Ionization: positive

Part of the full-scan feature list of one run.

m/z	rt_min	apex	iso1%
555.448	16.29	9.2e1	-
495.462	16.29	8.6e1	-
593.157	16.29	8.6e1	-
649.120	16.29	8.5e1	-
676.662	16.29	7.3e1	-
644.491	16.29	6.7e1	-
489.335	16.29	6.3e1	-
654.210	16.29	4.9e1	-
395.342	16.29	4.7e1	-
549.506	16.29	1.5e2	-
527.429	16.29	1.2e2	-
519.451	16.29	1.1e2	-
634.152	16.29	1.0e2	64
662.643	16.29	1.0e2	-
632.194	16.29	8.7e1	-
460.375	16.29	7.5e1	-
594.167	16.29	7.4e1	-
553.438	16.29	7.3e1	-
514.521	16.29	5.5e1	-
602.555	16.30	1.4e2	-
357.260	16.30	1.3e2	-
501.407	16.30	1.1e2	-
525.506	16.30	1.0e2	-
611.175	16.30	9.1e1	62
599.512	16.30	8.7e1	-
273.167	16.30	8.0e1	-
146.982	16.30	7.6e1	-
354.293	16.30	7.4e1	-
412.377	16.30	7.0e1	-
470.361	16.30	4.5e1	-
616.575	16.31	1.3e2	-
630.590	16.31	1.2e2	-
646.620	16.31	1.1e2	-
530.445	16.31	1.0e2	-
611.497	16.31	8.6e1	-
619.590	16.31	8.6e1	-
474.388	16.31	7.1e1	-
542.558	16.31	6.0e1	-
619.441	16.31	5.9e1	-
672.520	16.31	5.8e1	-
513.530	16.31	4.2e1	-
441.358	16.32	1.3e2	-
560.516	16.32	1.3e2	-
532.480	16.32	1.2e2	-
537.514	16.32	1.2e2	-
605.565	16.32	1.1e2	-
476.407	16.32	9.0e1	-
448.373	16.32	8.9e1	-
415.301	16.32	8.7e1	-
408.360	16.32	8.5e1	-
516.436	16.32	8.4e1	-
363.279	16.32	7.5e1	-
313.240	16.32	6.2e1	-
717.569	16.32	4.8e1	-
697.443	16.33	1.4e2	44
512.410	16.33	1.3e2	-
380.324	16.33	1.1e2	-
607.583	16.33	1.0e2	-
609.602	16.33	8.3e1	-
660.638	16.33	8.2e1	-
471.359	16.33	8.0e1	-
633.602	16.33	7.6e1	-
497.477	16.33	7.4e1	-
625.637	16.33	5.1e1	-
349.281	16.33	4.8e1	-
574.524	16.34	1.5e2	-
518.461	16.34	1.1e2	-
469.358	16.34	1.0e2	-
470.464	16.34	6.9e1	-
712.628	16.34	6.4e1	-
668.597	16.34	6.1e1	-
513.519	16.34	5.7e1	-
719.429	16.34	5.0e1	-
564.420	16.34	5.0e1	-
455.381	16.35	1.4e2	-
498.406	16.35	1.4e2	-
545.449	16.35	1.3e2	-
596.598	16.35	1.3e2	-
557.457	16.35	1.1e2	-
365.284	16.35	9.5e1	-
623.630	16.35	7.3e1	-
497.395	16.35	7.3e1	-
217.104	16.35	6.2e1	-
711.602	16.35	5.2e1	-
411.360	16.35	1.3e2	-
544.468	16.35	1.1e2	-
505.442	16.35	9.2e1	-
397.342	16.35	8.9e1	-
609.622	16.35	6.4e1	-
467.345	16.35	6.2e1	-
420.352	16.35	6.2e1	-
392.314	16.35	5.9e1	-
610.190	16.35	5.8e1	-
444.347	16.35	4.6e1	-
567.557	16.36	1.1e2	-
610.614	16.36	9.3e1	-
515.422	16.36	8.5e1	-
964.715	16.36	8.3e1	66
635.615	16.36	8.0e1	-
540.432	16.36	7.1e1	-
403.295	16.36	6.5e1	-
417.312	16.36	5.6e1	-
704.697	16.36	4.7e1	-
527.541	16.36	4.3e1	-
658.514	16.37	1.5e2	-
503.410	16.37	1.2e2	-
367.304	16.37	1.1e2	-
607.579	16.37	1.1e2	-
539.536	16.37	9.4e1	-
398.367	16.37	5.0e1	-
595.494	16.37	4.7e1	-
410.355	16.38	1.6e2	-
582.580	16.38	1.5e2	-
496.479	16.38	1.2e2	-
925.651	16.38	9.1e1	-
585.489	16.38	8.7e1	-
640.574	16.38	8.2e1	-
389.281	16.38	7.5e1	-
407.338	16.38	6.5e1	-
420.358	16.38	6.3e1	-
291.250	16.38	5.3e1	-
675.526	16.38	4.9e1	-
639.647	16.38	4.6e1	-
632.603	16.39	1.5e2	-
539.527	16.39	1.1e2	-
617.574	16.39	8.9e1	-
621.599	16.39	7.9e1	-
716.560	16.39	6.9e1	-
660.487	16.39	6.3e1	-
375.270	16.39	5.1e1	-
499.498	16.39	4.8e1	-
920.691	16.40	1.5e2	56
584.500	16.40	1.1e2	-
613.514	16.40	1.0e2	-
599.503	16.40	9.8e1	-
698.601	16.40	9.0e1	-
446.350	16.40	9.0e1	-
686.534	16.40	6.4e1	-
458.361	16.40	5.3e1	-
139.986	16.40	5.0e1	-
384.362	16.40	4.4e1	-
549.483	16.40	1.4e2	-
543.443	16.40	1.1e2	-
422.366	16.40	1.1e2	-
443.332	16.40	1.1e2	-
650.645	16.40	1.0e2	-
412.386	16.40	8.2e1	-
511.494	16.40	8.0e1	-
664.658	16.40	7.7e1	-
349.288	16.40	6.0e1	-
663.655	16.40	5.5e1	-
881.623	16.41	1.3e2	54
462.393	16.41	1.2e2	-
541.550	16.41	6.1e1	-
897.603	16.41	5.4e1	-
878.674	16.41	5.2e1	-
702.696	16.41	4.3e1	-
601.508	16.42	1.4e2	-
593.573	16.42	1.3e2	-
487.383	16.42	1.3e2	-
494.456	16.42	1.2e2	-
408.356	16.42	9.4e1	-
684.593	16.42	9.2e1	-
502.426	16.42	8.1e1	-
627.539	16.42	7.3e1	-
365.288	16.42	7.1e1	-
486.395	16.42	6.1e1	-
570.594	16.42	4.7e1	-
934.717	16.42	4.7e1	-
425.373	16.43	1.3e2	-
567.560	16.43	1.1e2	-
591.560	16.43	1.0e2	-
699.607	16.43	7.8e1	-
556.578	16.43	5.9e1	-
103.958	16.43	5.2e1	-
754.653	16.43	4.9e1	-
847.653	16.43	4.5e1	-
489.381	16.44	1.6e2	-
558.480	16.44	1.0e2	-
532.475	16.44	9.8e1	-
409.356	16.44	9.0e1	-
544.472	16.44	8.8e1	-
676.655	16.44	8.3e1	-
882.618	16.44	6.9e1	-
484.493	16.44	6.3e1	-
542.568	16.44	5.3e1	-
356.319	16.44	4.4e1	-
534.495	16.45	1.6e2	-
575.477	16.45	1.6e2	-
461.375	16.45	1.5e2	-
473.370	16.45	1.2e2	-
612.521	16.45	1.1e2	-
512.513	16.45	1.1e2	-
479.423	16.45	1.1e2	-
519.453	16.45	1.0e2	-
589.538	16.45	9.9e1	-
616.465	16.45	9.4e1	-
415.303	16.45	9.0e1	-
541.433	16.45	7.7e1	-
510.393	16.45	6.1e1	-
